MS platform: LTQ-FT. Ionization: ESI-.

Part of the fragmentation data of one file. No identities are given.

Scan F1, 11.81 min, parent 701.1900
peakList <- data.frame(Mz = c(665.2402),
  height = c(100))

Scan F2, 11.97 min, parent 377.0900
peakList <- data.frame(Mz = c(215.0203, 341.1464),
  height = c(9, 100))

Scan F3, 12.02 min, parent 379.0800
peakList <- data.frame(Mz = c(217.0782, 341.2313, 342.1326, 343.2287),
  height = c(8, 100, 31, 9))

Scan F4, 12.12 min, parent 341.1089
peakList <- data.frame(Mz = c(101.0269, 112.9935, 118.9244, 130.9190, 143.0116, 148.8820, 160.9930, 178.9337),
  height = c(6, 18, 10, 6, 17, 5, 18, 100))

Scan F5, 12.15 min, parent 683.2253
peakList <- data.frame(Mz = c(341.2250, 503.1768, 504.3176, 505.3466),
  height = c(100, 7, 4, 10))

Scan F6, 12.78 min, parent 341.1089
peakList <- data.frame(Mz = c(100.8634, 112.9910, 118.9943, 124.9962, 130.9365, 142.9386, 148.8977, 160.9558, 178.8941, 281.0037),
  height = c(6, 23, 15, 4, 13, 28, 2, 23, 100, 2))

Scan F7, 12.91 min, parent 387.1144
peakList <- data.frame(Mz = c(289.2249, 341.1553),
  height = c(3, 100))

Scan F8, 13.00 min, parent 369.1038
peakList <- data.frame(Mz = c(188.9390, 323.1349),
  height = c(4, 100))

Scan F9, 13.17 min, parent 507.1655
peakList <- data.frame(Mz = c(312.0669, 330.1539),
  height = c(4, 100))

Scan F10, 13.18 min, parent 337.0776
peakList <- data.frame(Mz = c(277.1489),
  height = c(100))

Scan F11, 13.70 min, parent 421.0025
peakList <- data.frame(Mz = c(191.0663, 248.0360, 380.0126),
  height = c(100, 11, 5))

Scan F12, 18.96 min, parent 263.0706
peakList <- data.frame(Mz = c(127.9599, 134.0198, 153.0232, 215.1278, 227.1192, 245.1050),
  height = c(100, 2, 2, 7, 4, 39))

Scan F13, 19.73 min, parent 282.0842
peakList <- data.frame(Mz = c(132.9906, 149.9778),
  height = c(4, 100))

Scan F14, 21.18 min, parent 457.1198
peakList <- data.frame(Mz = c(341.2291),
  height = c(100))

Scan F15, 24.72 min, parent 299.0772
peakList <- data.frame(Mz = c(93.0019, 137.0213, 250.9163, 252.9967, 254.9293),
  height = c(3, 100, 2, 11, 2))

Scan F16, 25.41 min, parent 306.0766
peakList <- data.frame(Mz = c(127.9679, 142.9221, 159.9672, 176.8730, 179.0210, 210.0022, 213.0420, 254.1670, 272.1857, 288.0951),
  height = c(10, 9, 9, 8, 10, 3, 2, 88, 100, 65))

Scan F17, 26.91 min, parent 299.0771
peakList <- data.frame(Mz = c(92.9281, 137.0175, 137.9520, 166.0449, 184.9755, 208.0977, 210.1912, 213.1026, 240.1014, 254.1480, 256.2208, 282.2560, 282.9640),
  height = c(7, 100, 91, 5, 4, 2, 7, 3, 9, 10, 9, 3, 3))

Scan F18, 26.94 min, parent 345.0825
peakList <- data.frame(Mz = c(137.0375, 299.0767),
  height = c(2, 100))

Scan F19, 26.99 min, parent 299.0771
peakList <- data.frame(Mz = c(92.9972, 136.9312),
  height = c(4, 100))

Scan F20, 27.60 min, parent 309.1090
peakList <- data.frame(Mz = c(127.9443, 180.0794, 291.1954),
  height = c(100, 3, 84))

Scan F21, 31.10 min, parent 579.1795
peakList <- data.frame(Mz = c(271.2337, 289.1339, 290.0978),
  height = c(2, 100, 5))

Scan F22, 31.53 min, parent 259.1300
peakList <- data.frame(Mz = c(127.9366, 130.0817, 223.1493, 241.0910),
  height = c(100, 3, 9, 31))

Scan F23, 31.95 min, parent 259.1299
peakList <- data.frame(Mz = c(127.9214, 130.0477, 223.1207, 241.2147),
  height = c(100, 4, 9, 35))

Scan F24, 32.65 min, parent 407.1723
peakList <- data.frame(Mz = c(203.0836),
  height = c(100))

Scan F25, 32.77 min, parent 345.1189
peakList <- data.frame(Mz = c(299.1287),
  height = c(100))

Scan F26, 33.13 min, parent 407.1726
peakList <- data.frame(Mz = c(159.1452, 203.0581),
  height = c(2, 100))

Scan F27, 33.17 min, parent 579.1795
peakList <- data.frame(Mz = c(271.2303, 289.1536, 290.0858),
  height = c(2, 100, 12))

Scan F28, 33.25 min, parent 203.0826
peakList <- data.frame(Mz = c(116.0401, 142.0002, 159.0393, 173.0069, 185.9978),
  height = c(33, 14, 100, 3, 10))

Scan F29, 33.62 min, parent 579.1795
peakList <- data.frame(Mz = c(289.1547, 290.1064),
  height = c(100, 11))

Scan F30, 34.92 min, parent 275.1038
peakList <- data.frame(Mz = c(109.0239, 126.9664, 147.0510, 231.1454, 257.1699),
  height = c(9, 100, 10, 10, 25))

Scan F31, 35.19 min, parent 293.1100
peakList <- data.frame(Mz = c(128.0370, 164.1295, 257.0913, 275.1810),
  height = c(100, 3, 6, 86))

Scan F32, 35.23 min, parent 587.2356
peakList <- data.frame(Mz = c(257.2352, 275.1878, 293.1588),
  height = c(2, 9, 100))

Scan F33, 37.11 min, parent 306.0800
peakList <- data.frame(Mz = c(128.0458, 142.9892, 159.9844, 177.1070, 179.0496, 210.1173, 212.9006, 242.1905, 254.1313, 272.1801, 288.1165),
  height = c(11, 8, 11, 10, 8, 4, 2, 2, 91, 100, 66))

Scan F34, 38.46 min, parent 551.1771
peakList <- data.frame(Mz = c(193.0434, 195.1443, 341.2036, 389.1080, 505.3124),
  height = c(35, 5, 19, 100, 2))

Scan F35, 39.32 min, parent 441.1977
peakList <- data.frame(Mz = c(395.2163),
  height = c(100))

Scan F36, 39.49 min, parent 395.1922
peakList <- data.frame(Mz = c(161.0244, 249.1354),
  height = c(9, 100))

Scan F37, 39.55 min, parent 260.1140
peakList <- data.frame(Mz = c(101.0230, 128.9249, 130.0895, 242.0952),
  height = c(3, 100, 5, 94))

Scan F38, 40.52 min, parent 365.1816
peakList <- data.frame(Mz = c(113.0019, 157.0984, 185.1225, 199.1282, 203.1915, 245.1491),
  height = c(2, 4, 2, 6, 100, 8))

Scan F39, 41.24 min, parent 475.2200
peakList <- data.frame(Mz = c(163.0549, 234.9252, 264.8944, 325.0215, 429.2171),
  height = c(7, 3, 5, 6, 100))

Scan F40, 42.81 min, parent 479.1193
peakList <- data.frame(Mz = c(273.1722, 289.1538, 290.1701, 299.2022, 317.1335, 318.1358, 461.2267),
  height = c(5, 77, 20, 4, 100, 25, 3))

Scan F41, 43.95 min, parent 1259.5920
peakList <- data.frame(Mz = c(773.4806, 935.5767, 1097.4963),
  height = c(20, 16, 100))

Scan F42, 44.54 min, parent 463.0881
peakList <- data.frame(Mz = c(300.1054, 301.0526),
  height = c(22, 100))

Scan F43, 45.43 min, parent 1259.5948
peakList <- data.frame(Mz = c(773.5844, 935.4994, 1096.9766, 1097.6046),
  height = c(24, 20, 6, 100))

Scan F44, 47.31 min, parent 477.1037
peakList <- data.frame(Mz = c(151.0367, 271.1290, 285.0642, 286.1104, 299.0867, 300.1404, 314.0543, 315.1717, 329.2207, 357.1405, 387.2635),
  height = c(3, 6, 7, 3, 5, 3, 100, 35, 3, 25, 2))

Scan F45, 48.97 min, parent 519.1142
peakList <- data.frame(Mz = c(300.1121, 315.1196),
  height = c(3, 100))

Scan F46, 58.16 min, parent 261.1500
peakList <- data.frame(Mz = c(214.8864, 217.0339, 243.1437, 245.2488),
  height = c(10, 4, 100, 3))

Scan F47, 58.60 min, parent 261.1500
peakList <- data.frame(Mz = c(243.1486, 245.2939),
  height = c(100, 3))

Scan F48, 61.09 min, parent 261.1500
peakList <- data.frame(Mz = c(243.1488, 245.2234),
  height = c(100, 3))

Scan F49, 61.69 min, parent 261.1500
peakList <- data.frame(Mz = c(243.1348, 245.1342),
  height = c(100, 3))

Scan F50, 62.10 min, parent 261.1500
peakList <- data.frame(Mz = c(243.1368, 245.1702),
  height = c(100, 3))

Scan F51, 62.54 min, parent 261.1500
peakList <- data.frame(Mz = c(243.1483, 245.1830),
  height = c(100, 3))

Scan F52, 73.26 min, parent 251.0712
peakList <- data.frame(Mz = c(104.9790, 105.9858, 145.9686, 179.0728, 180.0003, 181.1209, 194.0436, 195.1317, 196.1355, 206.0711, 207.2561, 208.1520, 208.9942, 222.1060, 223.1093, 224.0873),
  height = c(3, 3, 15, 13, 3, 7, 3, 5, 10, 5, 45, 73, 42, 43, 100, 33))

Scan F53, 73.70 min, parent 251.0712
peakList <- data.frame(Mz = c(105.0149, 122.0310, 147.0951, 148.9366, 167.9725, 178.9155, 179.8489, 181.0850, 191.8526, 194.9090, 207.0665, 208.0369, 209.1510, 210.2225, 222.1329, 223.1593, 224.2138, 233.0349, 251.0747),
  height = c(1, 1, 1, 1, 1, 1, 5, 3, 1, 1, 10, 11, 12, 1, 8, 24, 15, 1, 100))

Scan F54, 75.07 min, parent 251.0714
peakList <- data.frame(Mz = c(94.1013, 136.9499, 161.0483, 180.2142, 193.1096, 195.0456, 206.1550, 206.9766, 222.0109, 223.0825, 224.2473, 232.8603, 235.1122, 251.0731),
  height = c(1, 1, 1, 1, 1, 2, 4, 16, 6, 5, 1, 1, 2, 100))

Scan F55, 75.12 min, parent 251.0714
peakList <- data.frame(Mz = c(122.8963, 149.0766, 161.2019, 193.1404, 207.2183, 207.9955, 209.1419, 211.1967, 212.9756, 213.8908, 214.8899, 221.1576, 222.0806, 223.1609, 231.1871, 233.1973),
  height = c(8, 9, 3, 11, 27, 16, 21, 4, 9, 3, 3, 7, 46, 100, 7, 17))

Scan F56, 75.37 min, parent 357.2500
peakList <- data.frame(Mz = c(271.3106, 285.3372, 299.0837, 313.1243, 321.3843, 323.3358, 339.2520, 341.2668),
  height = c(3, 4, 3, 4, 2, 11, 100, 19))

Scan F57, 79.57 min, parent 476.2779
peakList <- data.frame(Mz = c(279.2565),
  height = c(100))

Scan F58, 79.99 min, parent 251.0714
peakList <- data.frame(Mz = c(96.8838, 149.1143, 178.9114, 181.2045, 188.8968, 191.1076, 192.1003, 195.1268, 196.2000, 206.9830, 208.2095, 209.2176, 215.1106, 221.9800, 223.1111, 233.1991, 235.0004),
  height = c(12, 32, 40, 25, 26, 18, 14, 6, 20, 65, 63, 100, 14, 90, 26, 99, 22))

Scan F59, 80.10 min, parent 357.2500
peakList <- data.frame(Mz = c(215.1116, 229.2371, 243.1702, 271.1723, 297.2535, 313.3300, 323.2857, 339.2505, 341.3963),
  height = c(3, 3, 4, 5, 2, 3, 15, 100, 15))

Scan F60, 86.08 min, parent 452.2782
peakList <- data.frame(Mz = c(255.2614),
  height = c(100))

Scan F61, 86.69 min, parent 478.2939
peakList <- data.frame(Mz = c(281.2848),
  height = c(100))

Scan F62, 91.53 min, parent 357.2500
peakList <- data.frame(Mz = c(215.1783, 255.1841, 257.0700, 259.0611, 271.3230, 285.3506, 297.3342, 299.2589, 301.3160, 313.1037, 315.1278, 321.1385, 323.3026, 339.2520, 341.2545),
  height = c(6, 4, 2, 3, 5, 7, 3, 5, 2, 3, 3, 3, 9, 100, 13))
